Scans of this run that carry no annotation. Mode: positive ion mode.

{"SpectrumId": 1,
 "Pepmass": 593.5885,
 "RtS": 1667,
 "Mz": [296.286,297.326,298.319,510.470,535.528,575.576,576.518,585.211],
 "I": [58.3,68.4,100.0,12.6,4.1,17.5,5.6,37.3]}

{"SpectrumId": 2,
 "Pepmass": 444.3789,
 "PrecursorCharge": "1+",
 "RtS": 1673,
 "Mz": [188.084,300.305,301.363,311.290,358.844,360.027,384.214,386.407,387.223,388.327,399.373,426.502,427.342,429.130],
 "I": [15.4,25.1,13.0,100.0,11.4,9.6,20.7,13.5,13.4,14.9,11.3,83.7,61.6,38.0]}

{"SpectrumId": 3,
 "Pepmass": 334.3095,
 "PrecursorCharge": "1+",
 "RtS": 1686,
 "Mz": [182.121,184.058,210.171,212.223,224.188,226.199,236.241,238.188,264.243,278.226,299.224,316.389,317.243,334.306],
 "I": [3.1,3.4,3.1,4.8,2.9,2.8,3.1,3.5,7.0,3.4,13.5,5.0,53.6,100.0]}

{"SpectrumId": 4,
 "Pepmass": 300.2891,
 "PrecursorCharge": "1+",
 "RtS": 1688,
 "Mz": [282.353,283.227,284.312],
 "I": [28.8,100.0,4.2]}

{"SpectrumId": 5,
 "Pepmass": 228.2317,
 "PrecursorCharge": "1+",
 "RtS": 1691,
 "Mz": [175.099,193.118,210.162,211.130],
 "I": [34.1,80.3,21.7,100.0]}

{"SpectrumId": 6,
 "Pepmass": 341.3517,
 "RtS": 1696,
 "Mz": [97.100,128.953,183.166,217.025,230.013,234.917,252.725,267.269,306.242,316.141,323.311,337.990],
 "I": [17.9,100.0,15.0,19.6,18.0,55.5,17.0,16.3,17.1,15.2,24.5,17.1]}

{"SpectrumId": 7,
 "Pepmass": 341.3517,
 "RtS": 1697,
 "Mz": [183.149,209.104,257.216,267.304,280.164,281.245,283.205,285.321,295.358,299.278,309.274,323.311,324.316,325.136],
 "I": [13.6,8.6,12.5,13.6,9.3,17.1,15.1,6.4,7.0,9.0,8.8,100.0,45.6,11.2]}

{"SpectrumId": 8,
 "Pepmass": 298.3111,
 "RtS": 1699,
 "Mz": [244.186,261.253,263.233,280.250,281.255],
 "I": [13.4,4.9,42.7,14.5,100.0]}

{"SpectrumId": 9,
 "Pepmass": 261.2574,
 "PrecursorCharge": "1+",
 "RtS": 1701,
 "Mz": [95.115,109.070,121.048,123.087,134.987,149.047,163.047,165.120,177.132,179.175,191.089,205.205,219.152,243.190],
 "I": [27.7,22.6,39.7,16.9,80.4,100.0,82.0,29.3,51.9,26.3,48.0,34.4,22.0,40.8]}

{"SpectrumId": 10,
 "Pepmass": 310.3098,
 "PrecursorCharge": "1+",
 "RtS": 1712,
 "Mz": [83.051,125.045,156.095,184.082,198.216,226.193,240.276,247.210,254.278,257.233,265.235,275.291,292.220,293.226],
 "I": [7.8,9.4,7.8,11.2,10.5,16.8,12.5,11.9,13.3,36.5,11.3,27.2,35.8,100.0]}

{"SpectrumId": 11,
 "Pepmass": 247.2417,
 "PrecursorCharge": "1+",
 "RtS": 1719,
 "Mz": [81.081,95.034,109.115,121.064,123.064,135.044,137.115,149.080,151.103,163.056,165.182,177.122,191.165,205.229],
 "I": [18.4,29.8,19.6,27.2,20.0,100.0,23.2,87.3,20.6,65.6,27.6,68.0,61.2,28.5]}

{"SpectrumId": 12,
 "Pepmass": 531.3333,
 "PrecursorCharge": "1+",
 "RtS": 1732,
 "Mz": [216.949,361.309,410.409,446.073,459.683,472.567,475.277,485.280,486.437,487.455,489.385,495.291,513.545,514.566],
 "I": [15.4,30.8,30.0,25.0,15.3,14.6,16.7,15.9,22.1,16.9,22.6,19.7,100.0,49.0]}

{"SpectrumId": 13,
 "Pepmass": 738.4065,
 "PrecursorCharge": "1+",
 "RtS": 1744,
 "Mz": [93.940,150.903,184.072,213.125,244.096,307.378,311.741,433.712,548.272,622.874,738.407],
 "I": [1.9,2.2,9.7,14.8,2.3,2.3,2.4,2.0,29.5,2.1,100.0]}

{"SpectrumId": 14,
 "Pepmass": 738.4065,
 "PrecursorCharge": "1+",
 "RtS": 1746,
 "Mz": [366.890,548.423,549.488,621.688,640.413,651.515,653.386,678.586,679.660,680.388,716.360,719.943,720.613,721.695],
 "I": [15.0,100.0,27.0,15.8,17.4,31.0,36.0,26.0,26.5,18.0,12.2,13.7,36.2,29.3]}

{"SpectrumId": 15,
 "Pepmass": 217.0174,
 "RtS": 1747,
 "Mz": [91.129,111.044,121.884,130.858,147.081,155.070,157.097,170.791,173.081,174.970,187.902,189.091,199.097,217.018],
 "I": [1.1,5.6,1.1,1.2,1.6,27.3,3.2,1.3,19.0,1.7,1.1,1.3,3.4,100.0]}

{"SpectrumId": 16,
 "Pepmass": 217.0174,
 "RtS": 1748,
 "Mz": [97.021,110.948,155.059,156.997,161.172,173.006,175.108,189.215,199.020,200.142],
 "I": [8.2,6.4,53.1,53.5,7.6,100.0,11.8,6.2,71.3,9.5]}

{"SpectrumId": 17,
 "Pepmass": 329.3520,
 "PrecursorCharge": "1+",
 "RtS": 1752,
 "Mz": [98.984,128.954,135.080,174.992,175.073,186.914,192.817,195.036,211.224,226.887,299.314,301.328,311.258,311.314],
 "I": [100.0,23.9,10.9,17.1,11.2,12.9,10.8,16.8,10.7,21.0,31.1,46.8,10.2,33.4]}

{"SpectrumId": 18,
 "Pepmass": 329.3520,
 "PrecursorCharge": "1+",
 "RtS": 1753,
 "Mz": [175.028,177.002,182.964,209.115,231.170,250.966,252.986,254.023,255.156,273.162,299.374,301.305,311.257,312.323],
 "I": [18.1,10.8,20.3,13.9,11.7,32.6,73.4,10.4,12.8,11.4,12.8,85.5,100.0,32.5]}

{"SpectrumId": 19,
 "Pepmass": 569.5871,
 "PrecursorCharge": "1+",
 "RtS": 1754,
 "Mz": [284.295,285.298,286.301],
 "I": [47.4,100.0,48.9]}

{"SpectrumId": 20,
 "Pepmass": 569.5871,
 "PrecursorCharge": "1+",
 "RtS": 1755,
 "Mz": [284.281,285.270,286.261],
 "I": [51.8,100.0,55.1]}

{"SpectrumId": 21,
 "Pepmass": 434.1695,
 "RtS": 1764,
 "Mz": [98.984,128.953,163.061,237.079],
 "I": [18.3,8.7,10.6,100.0]}

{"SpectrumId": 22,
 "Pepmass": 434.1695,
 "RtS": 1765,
 "Mz": [237.077,322.928,385.170,416.986],
 "I": [26.2,6.4,100.0,43.5]}

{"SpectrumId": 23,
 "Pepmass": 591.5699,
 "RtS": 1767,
 "Mz": [306.272,307.307,308.329,503.578,510.375,531.509,532.362,533.586,534.470,556.069,573.572,574.528],
 "I": [46.3,100.0,58.1,4.4,5.4,11.7,4.5,9.1,5.0,4.0,21.5,19.7]}

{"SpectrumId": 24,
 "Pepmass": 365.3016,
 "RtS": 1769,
 "Mz": [123.037,165.168,189.079,212.114,235.116,277.294,281.246,297.251,305.317,307.266,319.356,321.175,347.409,348.339],
 "I": [8.0,7.6,5.2,5.7,7.8,5.2,5.8,13.1,9.4,17.1,12.0,5.7,100.0,13.5]}

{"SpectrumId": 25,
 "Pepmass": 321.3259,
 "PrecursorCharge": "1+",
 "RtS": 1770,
 "Mz": [239.000,321.326],
 "I": [1.5,100.0]}

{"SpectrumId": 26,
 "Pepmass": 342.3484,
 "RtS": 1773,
 "Mz": [188.089,268.303,282.315,298.310,300.326,324.325],
 "I": [4.4,4.8,61.4,14.3,72.9,100.0]}

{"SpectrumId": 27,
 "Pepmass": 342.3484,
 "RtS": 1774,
 "Mz": [298.281,300.358,324.343,325.404],
 "I": [10.9,25.4,100.0,4.5]}

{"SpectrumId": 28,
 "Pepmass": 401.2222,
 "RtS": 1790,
 "Mz": [311.362,341.248,345.165,346.250,355.368,365.377,383.283,384.362],
 "I": [6.7,5.5,100.0,24.0,6.2,9.3,45.0,11.7]}

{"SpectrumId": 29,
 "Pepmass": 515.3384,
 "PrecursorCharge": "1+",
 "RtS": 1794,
 "Mz": [128.953,149.082,347.138,383.391,385.195,403.202,410.876,441.254,459.265,461.180,471.729],
 "I": [6.3,4.1,7.0,4.0,6.1,16.8,4.4,24.9,100.0,4.2,4.7]}

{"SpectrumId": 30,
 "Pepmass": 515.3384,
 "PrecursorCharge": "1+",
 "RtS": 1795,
 "Mz": [433.246,441.346,459.393,497.536],
 "I": [7.6,18.8,100.0,18.5]}

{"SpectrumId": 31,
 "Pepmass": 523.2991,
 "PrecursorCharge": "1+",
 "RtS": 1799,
 "Mz": [116.970,193.083,221.042,309.228,325.224,400.233,401.226,505.503],
 "I": [16.7,11.6,13.3,7.8,47.9,4.7,100.0,13.5]}

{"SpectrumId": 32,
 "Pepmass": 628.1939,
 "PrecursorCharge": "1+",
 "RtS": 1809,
 "Mz": [223.125,342.392,355.185,369.304,371.102,371.981,389.036,445.267,543.223,568.762,593.235,609.512,610.604,611.490],
 "I": [61.4,14.6,12.9,9.8,100.0,9.4,7.5,40.4,7.3,10.5,36.0,17.6,44.7,54.7]}

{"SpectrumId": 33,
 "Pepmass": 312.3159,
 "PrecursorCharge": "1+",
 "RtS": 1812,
 "Mz": [275.255,277.254,294.293,295.288],
 "I": [5.2,49.3,8.5,100.0]}

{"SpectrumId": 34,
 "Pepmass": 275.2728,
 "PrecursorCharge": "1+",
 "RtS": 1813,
 "Mz": [81.012,95.018,109.014,121.044,135.035,149.073,163.138,165.206,177.136,179.162,191.135,193.147,205.182,219.237],
 "I": [20.5,26.2,26.6,44.5,100.0,96.5,87.8,20.9,61.3,33.0,40.9,27.9,39.3,44.3]}

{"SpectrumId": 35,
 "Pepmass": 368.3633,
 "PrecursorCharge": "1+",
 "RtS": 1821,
 "Mz": [295.222,308.166,309.277,313.217,323.381,326.373,340.371,350.328,351.320],
 "I": [8.1,4.9,6.8,4.2,8.5,4.6,100.0,42.4,18.4]}

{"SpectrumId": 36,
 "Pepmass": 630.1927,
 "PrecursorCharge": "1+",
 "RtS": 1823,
 "Mz": [223.160,373.119,415.904,525.207,543.429,545.150,567.597,571.642,584.675,585.826,594.954,611.652,612.590,613.546],
 "I": [32.3,55.2,35.9,29.3,47.7,36.2,81.0,25.9,22.4,24.5,80.8,34.2,96.3,100.0]}

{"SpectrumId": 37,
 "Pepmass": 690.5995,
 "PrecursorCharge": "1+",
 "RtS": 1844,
 "Mz": [184.039,517.333,546.910,571.072,589.386,604.872,605.625,606.403,631.576,632.724,647.364,655.635,672.583,673.505],
 "I": [81.0,59.2,46.6,55.7,85.9,66.2,74.4,75.0,46.1,49.0,70.0,76.1,100.0,50.6]}

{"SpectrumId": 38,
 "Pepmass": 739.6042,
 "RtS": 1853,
 "Mz": [329.324,437.305,497.430,549.406,654.344,655.170,657.598,679.718,690.796,696.217,703.612,709.520,710.270,721.671],
 "I": [72.6,28.6,29.3,35.6,43.4,45.9,27.8,52.1,33.8,50.1,86.2,30.2,30.0,100.0]}

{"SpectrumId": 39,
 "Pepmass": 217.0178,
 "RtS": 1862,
 "Mz": [104.911,111.057,119.015,129.154,147.100,155.041,156.997,157.952,161.099,173.084,175.072,199.090,199.813,215.113],
 "I": [5.3,11.7,4.5,7.7,6.9,66.8,70.2,9.3,5.6,86.7,14.2,100.0,11.2,6.5]}

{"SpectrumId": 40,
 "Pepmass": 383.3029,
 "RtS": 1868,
 "Mz": [99.080,123.115,270.048,277.700,288.977,300.714,323.225,324.227,327.079,341.235,354.373,355.376,383.301],
 "I": [2.3,1.5,1.4,1.7,1.5,1.5,15.9,1.9,4.4,4.0,11.6,31.2,100.0]}

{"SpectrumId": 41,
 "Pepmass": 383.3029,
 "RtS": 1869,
 "Mz": [137.005,211.144,251.130,281.144,323.197,324.194,325.173,327.204,337.393,347.306,351.437,355.377,365.249,366.397],
 "I": [4.8,7.5,5.9,5.2,100.0,10.7,7.1,17.9,6.7,5.0,8.4,57.5,84.1,24.3]}

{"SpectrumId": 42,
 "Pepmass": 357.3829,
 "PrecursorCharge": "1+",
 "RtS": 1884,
 "Mz": [217.005,231.175,246.751,258.823,287.006,296.305,301.179,305.797,331.830,339.344],
 "I": [38.4,100.0,38.6,33.5,41.2,66.7,39.3,34.3,34.2,63.1]}

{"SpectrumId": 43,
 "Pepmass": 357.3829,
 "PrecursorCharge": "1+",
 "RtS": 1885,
 "Mz": [161.086,231.116,231.984,269.081,284.281,296.339,297.276,300.081,301.210,302.264,315.235,323.254,339.276,340.311],
 "I": [6.7,40.4,5.9,7.8,9.2,35.4,23.1,6.9,22.2,8.0,8.1,7.4,100.0,33.0]}

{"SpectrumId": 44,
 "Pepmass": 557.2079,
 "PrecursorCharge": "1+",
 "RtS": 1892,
 "Mz": [183.112,340.089,538.668,540.165],
 "I": [9.6,8.3,5.5,100.0]}

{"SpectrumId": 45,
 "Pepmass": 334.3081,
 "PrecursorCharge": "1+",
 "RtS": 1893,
 "Mz": [92.913,101.913,123.117,124.075,164.920,178.794,263.013,313.193,317.288,334.310],
 "I": [4.2,4.6,5.0,10.9,7.7,5.7,4.6,4.8,5.3,100.0]}

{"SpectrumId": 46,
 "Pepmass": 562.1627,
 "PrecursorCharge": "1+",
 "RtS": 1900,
 "Mz": [361.325,362.378,421.449,498.579,499.296,501.336,502.566,504.457,516.360,517.443,518.306,543.474,544.413,545.498],
 "I": [50.8,5.6,13.8,5.1,6.8,11.3,4.6,8.9,16.7,59.0,8.3,18.3,100.0,11.1]}

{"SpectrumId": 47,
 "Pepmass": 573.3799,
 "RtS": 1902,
 "Mz": [313.037,442.862,447.420,485.402,510.461,513.428,514.541,515.453,530.437,537.618,554.771,555.475,556.475,564.856],
 "I": [9.9,11.9,11.4,17.2,13.5,12.7,17.5,26.2,22.6,12.5,13.2,100.0,38.0,25.3]}

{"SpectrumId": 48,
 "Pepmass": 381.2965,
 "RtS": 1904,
 "Mz": [123.092,209.081,223.112,291.237,293.178,309.278,319.380,321.297,323.281,335.403,340.306,345.391,363.390,364.401],
 "I": [4.1,4.3,4.9,5.1,6.0,35.0,5.3,15.6,5.2,6.0,4.9,11.9,100.0,9.0]}

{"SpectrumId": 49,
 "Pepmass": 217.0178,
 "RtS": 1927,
 "Mz": [83.048,114.036,114.970,129.000,155.111,157.027,161.031,173.119,189.187,199.154],
 "I": [4.3,5.6,6.0,8.9,76.6,33.1,4.0,60.3,9.2,100.0]}

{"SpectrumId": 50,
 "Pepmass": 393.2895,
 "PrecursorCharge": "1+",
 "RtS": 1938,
 "Mz": [109.101,123.116,149.023,150.027,151.028,167.033,168.037,219.174,335.331,351.362],
 "I": [7.8,6.5,100.0,95.4,36.1,5.3,7.8,4.0,7.5,12.3]}

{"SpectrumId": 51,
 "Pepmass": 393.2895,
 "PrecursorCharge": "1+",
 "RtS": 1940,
 "Mz": [71.072,113.085,114.080,148.978,149.980,150.953,167.997,263.206,279.232,280.189,281.193,335.339,375.367,376.380],
 "I": [16.5,39.0,23.9,75.6,71.8,51.1,15.8,18.1,24.5,65.1,100.0,22.7,47.0,35.0]}

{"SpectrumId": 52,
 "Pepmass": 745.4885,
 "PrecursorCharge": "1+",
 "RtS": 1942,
 "Mz": [113.084,128.954,163.172,184.073,185.076,193.102,219.174,331.090,423.107,651.109,653.034,667.137,738.608,745.483],
 "I": [7.7,9.3,8.0,90.2,14.1,10.2,100.0,8.3,7.1,7.4,7.1,7.0,7.3,10.7]}

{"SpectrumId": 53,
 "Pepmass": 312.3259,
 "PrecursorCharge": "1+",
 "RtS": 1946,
 "Mz": [83.066,109.082,123.133,126.115,222.251,227.016,238.207,239.202,240.217,253.219,257.308,258.239,294.250,295.353],
 "I": [6.4,5.4,7.5,7.2,8.6,5.2,9.5,29.6,100.0,6.3,14.7,42.6,26.8,42.0]}

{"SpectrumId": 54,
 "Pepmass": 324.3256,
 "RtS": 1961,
 "Mz": [170.138,226.190,233.161,254.247,265.154,266.310,268.272,282.322,289.280,306.358,307.249,308.334],
 "I": [4.9,5.7,4.0,7.9,6.9,5.9,5.9,5.5,45.9,12.6,100.0,7.9]}

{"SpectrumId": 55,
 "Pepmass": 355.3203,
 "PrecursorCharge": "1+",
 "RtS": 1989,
 "Mz": [247.243,265.333,267.064,283.186,299.142,314.335,337.309,338.399,355.316],
 "I": [4.7,18.7,6.4,71.2,5.3,4.6,100.0,14.2,73.7]}

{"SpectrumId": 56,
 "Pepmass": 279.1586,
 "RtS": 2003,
 "Mz": [123.156,137.160,149.051,167.075,170.214,172.214,205.061,223.138,244.234,245.275,261.257,262.254,263.304,279.156],
 "I": [7.4,6.8,26.3,45.7,5.2,5.8,79.2,6.8,9.4,6.3,52.8,23.2,27.6,100.0]}

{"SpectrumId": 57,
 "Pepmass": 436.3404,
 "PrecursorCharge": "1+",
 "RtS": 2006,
 "Mz": [378.438,391.290,418.427,419.333],
 "I": [6.5,100.0,12.2,6.9]}

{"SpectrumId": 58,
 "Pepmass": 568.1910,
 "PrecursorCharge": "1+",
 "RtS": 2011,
 "Mz": [371.095,507.504,519.165,549.763,550.800,551.526],
 "I": [28.9,11.1,100.0,6.6,12.9,11.0]}

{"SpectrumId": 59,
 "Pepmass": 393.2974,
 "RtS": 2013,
 "Mz": [113.152,123.126,148.993,149.895,151.020,167.067,191.211,281.176,333.248,334.747,337.249,351.311,375.290,376.288],
 "I": [7.3,5.8,20.5,10.4,14.9,9.7,6.0,34.1,7.7,6.1,10.3,7.5,100.0,42.0]}

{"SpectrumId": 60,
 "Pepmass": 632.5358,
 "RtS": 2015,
 "Mz": [476.554,477.452,478.527,518.545,519.476,520.430,521.505,615.575],
 "I": [9.1,12.5,5.5,7.6,58.3,100.0,9.4,11.7]}

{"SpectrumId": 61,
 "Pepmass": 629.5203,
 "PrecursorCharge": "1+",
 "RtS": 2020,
 "Mz": [363.274,431.336,461.335,475.398,487.398,517.396,543.460,556.469,614.502,629.520],
 "I": [1.9,21.3,3.0,8.4,3.1,35.4,9.6,1.4,2.0,100.0]}

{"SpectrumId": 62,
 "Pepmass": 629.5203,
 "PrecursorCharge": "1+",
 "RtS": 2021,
 "Mz": [363.410,431.329,475.473,476.474,487.525,517.473,518.478,543.500],
 "I": [4.2,10.8,11.9,15.4,5.5,62.9,100.0,11.6]}

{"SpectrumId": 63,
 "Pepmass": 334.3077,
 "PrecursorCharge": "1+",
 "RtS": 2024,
 "Mz": [135.017,138.050,166.190,174.203,222.206,247.273,249.262,250.275,264.260,288.094,289.304,299.349,316.341,317.389],
 "I": [7.1,7.8,8.4,11.7,10.3,12.3,8.5,13.4,9.3,17.7,13.5,6.9,100.0,31.6]}

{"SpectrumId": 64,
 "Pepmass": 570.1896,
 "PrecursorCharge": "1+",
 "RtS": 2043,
 "Mz": [371.066,372.160,373.142,485.293,507.503,509.554,511.328,521.136,524.692,525.655,535.654,551.467,552.598,553.575],
 "I": [11.8,4.4,25.2,7.9,5.8,6.7,5.6,100.0,4.7,8.9,4.6,5.4,28.2,34.4]}

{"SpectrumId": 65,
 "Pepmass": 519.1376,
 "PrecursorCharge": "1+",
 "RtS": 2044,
 "Mz": [262.262,264.310,281.059,363.293,415.072,437.527,447.479,461.452,475.174,476.264,492.879,501.579,502.940,511.127],
 "I": [5.4,6.0,30.1,5.9,5.4,6.1,5.9,13.0,13.1,7.4,8.3,45.1,100.0,5.3]}

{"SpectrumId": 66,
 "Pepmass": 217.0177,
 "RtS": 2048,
 "Mz": [111.075,123.138,147.048,154.975,157.054,158.062,161.149,170.982,173.076,181.001,199.051],
 "I": [10.5,6.3,5.7,73.6,57.9,14.7,9.6,5.1,91.3,4.8,100.0]}

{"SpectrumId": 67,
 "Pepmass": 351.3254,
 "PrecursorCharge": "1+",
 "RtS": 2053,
 "Mz": [95.085,97.101,109.101,111.116,113.059,123.117,137.132,151.148,165.127,165.163,179.179,183.138,333.314,351.321],
 "I": [63.0,37.5,86.9,32.5,26.3,79.4,100.0,48.8,32.4,33.2,33.0,74.8,66.9,58.8]}

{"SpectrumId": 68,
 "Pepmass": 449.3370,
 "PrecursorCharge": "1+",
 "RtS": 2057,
 "Mz": [123.024,364.122,375.279,389.410,391.228,393.230,403.242,407.325,408.307,413.398,431.389,432.171,433.387,449.341],
 "I": [6.4,5.0,4.6,9.1,6.8,7.3,6.0,5.3,4.6,4.7,60.3,11.4,6.4,100.0]}

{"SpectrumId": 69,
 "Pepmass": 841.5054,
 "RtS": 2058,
 "Mz": [407.336,457.395,480.348,505.356,581.601,634.793,656.731,754.741,756.515,782.666,783.691,805.589,823.688,824.583],
 "I": [15.4,19.9,4.0,80.5,100.0,6.7,27.5,5.1,15.4,9.8,4.7,9.9,19.9,10.2]}

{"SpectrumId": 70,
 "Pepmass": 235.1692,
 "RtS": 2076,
 "Mz": [113.118,129.012,137.096,149.052,159.131,165.152,175.131,175.934,179.132,189.067,192.979,207.189,217.243,218.084],
 "I": [8.9,7.9,8.9,8.6,4.5,10.2,11.5,6.8,56.2,8.3,70.2,7.6,100.0,10.6]}

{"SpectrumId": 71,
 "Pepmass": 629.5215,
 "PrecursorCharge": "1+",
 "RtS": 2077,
 "Mz": [363.274,431.336,461.334,475.399,487.399,517.397,543.461,614.499,629.522],
 "I": [1.8,18.3,2.5,7.5,2.5,35.3,7.6,1.6,100.0]}

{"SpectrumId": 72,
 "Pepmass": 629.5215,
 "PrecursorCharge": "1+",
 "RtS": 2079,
 "Mz": [431.436,461.421,475.504,487.480,517.472,543.546],
 "I": [19.4,4.8,5.3,6.7,100.0,14.5]}

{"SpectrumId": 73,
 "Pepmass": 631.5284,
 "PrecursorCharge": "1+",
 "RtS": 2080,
 "Mz": [431.335,432.339,433.342,462.336,475.398,476.402,477.405,517.396,518.399,519.402,544.465,545.466,616.507,631.528],
 "I": [3.1,8.4,6.5,1.3,2.2,5.7,3.6,2.0,14.9,20.5,2.5,4.8,1.6,100.0]}

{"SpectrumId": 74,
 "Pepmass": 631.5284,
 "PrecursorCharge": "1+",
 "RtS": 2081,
 "Mz": [431.391,432.469,433.508,476.505,477.410,488.565,489.537,517.506,518.489,519.486,520.529,544.538,545.567],
 "I": [5.0,13.8,10.3,9.8,5.9,4.3,5.6,9.2,61.5,100.0,6.2,8.4,14.4]}

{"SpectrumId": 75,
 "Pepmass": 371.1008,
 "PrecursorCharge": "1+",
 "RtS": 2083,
 "Mz": [95.085,111.043,116.968,128.953,129.054,184.855,195.036,203.142,266.998,268.951,285.009,325.329,340.353],
 "I": [4.0,4.6,44.2,7.2,4.6,4.6,100.0,6.1,10.1,8.6,13.4,7.6,4.3]}

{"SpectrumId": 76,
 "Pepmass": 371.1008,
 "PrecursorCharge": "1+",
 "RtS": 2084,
 "Mz": [128.918,147.119,203.189,241.144,259.151,311.339,315.238,329.010,352.779,353.433,355.092],
 "I": [12.0,6.0,8.6,9.2,30.8,5.6,4.0,16.3,11.9,21.8,100.0]}

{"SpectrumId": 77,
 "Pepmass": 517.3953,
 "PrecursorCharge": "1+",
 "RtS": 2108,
 "Mz": [140.107,277.212,362.266,363.273,388.281,431.336,461.334,487.399,517.397],
 "I": [9.1,4.1,4.4,32.1,17.6,100.0,5.9,5.9,69.4]}

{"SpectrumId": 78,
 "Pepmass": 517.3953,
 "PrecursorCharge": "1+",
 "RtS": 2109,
 "Mz": [362.259,363.364,364.271,390.317,430.397,431.335,461.325,487.415,499.397],
 "I": [8.1,5.0,25.4,5.5,4.4,100.0,17.2,40.2,7.2]}

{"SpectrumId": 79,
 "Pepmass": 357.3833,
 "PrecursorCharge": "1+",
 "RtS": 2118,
 "Mz": [104.869,128.954,134.154,184.206,185.210,212.238,213.240,228.883,241.274,268.997,287.006,323.108,339.348,340.328],
 "I": [24.2,37.3,24.7,95.6,28.9,63.2,33.0,22.9,37.4,37.5,67.0,24.1,64.6,100.0]}

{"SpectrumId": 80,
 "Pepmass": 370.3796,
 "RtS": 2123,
 "Mz": [194.924,329.081,334.279,352.335,353.284,355.063],
 "I": [4.2,10.6,8.2,100.0,13.4,49.1]}

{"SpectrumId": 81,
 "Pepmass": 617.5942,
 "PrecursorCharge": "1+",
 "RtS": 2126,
 "Mz": [320.286,505.552,559.609,599.608,600.602],
 "I": [100.0,4.2,19.7,11.1,11.9]}

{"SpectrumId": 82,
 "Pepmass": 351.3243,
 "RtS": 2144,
 "Mz": [97.085,109.117,111.097,139.098,179.133,207.178,221.254,235.153,249.196,267.093,277.192,309.313,333.320,334.339],
 "I": [13.1,8.2,7.7,6.8,7.3,7.4,8.1,5.9,9.3,11.5,11.8,7.8,100.0,22.6]}

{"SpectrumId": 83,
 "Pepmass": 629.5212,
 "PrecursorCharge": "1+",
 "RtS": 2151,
 "Mz": [140.106,363.272,364.278,389.285,431.335,432.339,475.399,476.402,488.396,517.397,518.400,544.462,558.475,629.516],
 "I": [7.8,14.1,13.9,10.7,54.5,100.0,34.9,65.7,7.9,22.9,89.7,26.7,8.3,21.5]}

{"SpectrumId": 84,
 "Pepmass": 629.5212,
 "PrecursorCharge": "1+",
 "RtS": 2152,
 "Mz": [431.444,432.382,462.375,476.471,488.506,517.406,518.409,519.426,544.509,612.459,613.528],
 "I": [8.5,20.9,5.6,4.9,5.3,31.2,100.0,12.7,18.6,5.0,6.9]}

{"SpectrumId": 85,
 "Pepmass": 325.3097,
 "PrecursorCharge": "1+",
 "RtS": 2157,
 "Mz": [95.085,97.101,103.075,109.101,123.117,137.133,253.252,271.263,325.307],
 "I": [11.2,8.1,3.8,8.9,5.1,4.0,19.4,91.4,100.0]}

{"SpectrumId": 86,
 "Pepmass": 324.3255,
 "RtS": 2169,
 "Mz": [233.187,251.256,253.274,271.232,289.257,306.178,307.314],
 "I": [6.7,10.7,12.7,100.0,12.2,5.6,28.5]}

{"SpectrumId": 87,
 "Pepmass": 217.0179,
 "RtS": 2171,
 "Mz": [84.888,111.024,130.069,155.063,157.095,158.146,159.142,160.085,161.097,173.107,175.173,199.165,200.193],
 "I": [7.3,9.8,7.0,72.6,51.7,6.3,4.4,4.0,6.6,100.0,6.7,59.1,5.0]}

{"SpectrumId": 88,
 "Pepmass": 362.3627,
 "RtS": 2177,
 "Mz": [109.143,139.105,149.040,237.094,240.289,263.260,279.328,280.190,303.313,305.270,307.189,327.294,344.403,345.332],
 "I": [20.1,10.2,20.8,12.3,11.2,14.3,11.2,12.1,10.2,11.4,25.1,18.7,44.4,100.0]}

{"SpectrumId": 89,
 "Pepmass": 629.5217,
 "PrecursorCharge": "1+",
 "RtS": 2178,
 "Mz": [363.271,431.336,461.335,475.398,487.400,517.396,543.460,629.521],
 "I": [2.0,19.6,1.6,8.3,1.8,37.9,7.9,100.0]}

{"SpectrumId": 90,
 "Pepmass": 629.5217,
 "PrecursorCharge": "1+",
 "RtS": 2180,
 "Mz": [431.437,461.468,487.505,517.480,518.500,543.618,612.624],
 "I": [18.6,4.3,5.5,100.0,21.8,14.5,6.8]}

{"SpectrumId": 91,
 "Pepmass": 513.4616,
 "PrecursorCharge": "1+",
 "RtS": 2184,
 "Mz": [96.916,122.930,128.954,134.029,164.920,175.973,219.945,252.115,310.238,339.787,402.219,439.939,458.280,480.049],
 "I": [12.9,13.9,15.5,13.2,19.5,12.7,13.1,12.6,14.4,13.2,64.0,11.8,100.0,13.3]}

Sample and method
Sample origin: Homo sapiens
Mass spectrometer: LTQ Orbitrap Velos
Preparation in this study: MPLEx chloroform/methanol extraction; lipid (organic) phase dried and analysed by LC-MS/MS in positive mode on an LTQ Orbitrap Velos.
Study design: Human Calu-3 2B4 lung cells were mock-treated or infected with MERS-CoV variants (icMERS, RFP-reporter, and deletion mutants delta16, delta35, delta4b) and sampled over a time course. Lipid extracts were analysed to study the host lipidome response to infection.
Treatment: mock infection
Time: 18 hours
Method: lipidomics, positive mode
Material: Calu-3 2B4 cells
Study: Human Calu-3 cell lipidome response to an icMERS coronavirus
